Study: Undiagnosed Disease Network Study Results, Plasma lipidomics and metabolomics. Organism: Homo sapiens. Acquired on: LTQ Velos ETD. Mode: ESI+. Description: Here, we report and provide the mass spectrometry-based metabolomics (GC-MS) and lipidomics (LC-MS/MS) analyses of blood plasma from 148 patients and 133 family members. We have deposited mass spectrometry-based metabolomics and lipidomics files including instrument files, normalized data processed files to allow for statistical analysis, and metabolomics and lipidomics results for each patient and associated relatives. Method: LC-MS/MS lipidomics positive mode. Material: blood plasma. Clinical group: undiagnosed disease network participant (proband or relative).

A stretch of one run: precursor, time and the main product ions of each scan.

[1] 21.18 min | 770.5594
[(146.9818,0.23) / (184.0735,1.00) / (185.0776,0.05) / (341.3060,0.08) / (342.3094,0.12) / (343.3110,0.06) / (565.5203,0.11) / (587.5020,0.08) / (629.5432,0.16) / (711.4934,0.03)]

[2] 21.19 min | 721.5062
[(112.0098,0.03) / (124.9993,0.04) / (184.0735,1.00) / (185.0774,0.20) / (186.0777,0.08) / (217.8299,0.03) / (280.2996,0.15) / (469.8104,0.03) / (624.1559,0.03) / (637.3980,0.03)]

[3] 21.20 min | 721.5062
[(184.1546,1.00) / (185.1338,0.30) / (186.1033,0.18) / (480.4272,0.07) / (575.5991,0.06) / (591.6994,0.07) / (596.7594,0.09) / (597.5978,0.34) / (663.5375,0.20) / (703.7314,0.17)]

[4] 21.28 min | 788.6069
[(184.0286,1.00) / (185.0388,0.17) / (186.0373,0.04) / (788.6160,0.12)]

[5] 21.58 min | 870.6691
[(488.4113,0.02) / (490.2853,0.02) / (687.5862,0.03) / (797.7637,0.02) / (810.6378,0.05) / (811.6265,0.49) / (812.6584,1.00) / (813.3553,0.02) / (834.6692,0.04) / (852.8059,0.06)]

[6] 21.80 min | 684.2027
[(149.0450,0.31) / (221.0847,0.46) / (225.0434,0.29) / (266.2846,0.29) / (285.0101,0.19) / (341.0184,1.00) / (355.0706,0.70) / (359.0290,0.75) / (400.9852,0.16) / (429.0891,0.37)]

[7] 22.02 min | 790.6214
[(184.0875,1.00) / (185.0579,0.17) / (186.0521,0.02) / (747.5076,0.08) / (768.7122,0.01) / (790.6115,0.12)]

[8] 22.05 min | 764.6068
[(184.0546,1.00) / (185.0969,0.23) / (186.1270,0.05) / (640.7104,0.03) / (742.5299,0.01)]

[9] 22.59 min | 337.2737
[(81.0624,0.18) / (95.1127,0.22) / (109.0846,0.20) / (121.0950,0.18) / (135.0820,0.20) / (149.0952,0.22) / (163.1363,0.22) / (245.2485,0.77) / (263.2443,1.00) / (319.2418,0.42)]

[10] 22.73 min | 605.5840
[(132.0004,0.06) / (136.0877,0.06) / (150.9594,0.06) / (254.2846,0.08) / (272.2960,0.08) / (299.2584,1.00) / (346.3343,0.96) / (520.6613,0.06) / (567.4323,0.06) / (570.5491,0.50)]

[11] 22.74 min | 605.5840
[(299.2887,0.59) / (300.3726,0.03) / (345.7087,0.05) / (346.4050,0.49) / (569.6680,0.04) / (570.6156,0.68) / (586.9681,0.02) / (588.0029,0.12) / (588.6524,1.00)]

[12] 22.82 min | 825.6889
[(184.0545,1.00) / (185.0171,0.02) / (642.6722,0.01) / (765.6750,0.04) / (766.6530,0.13) / (796.4501,0.02) / (807.7502,0.21)]
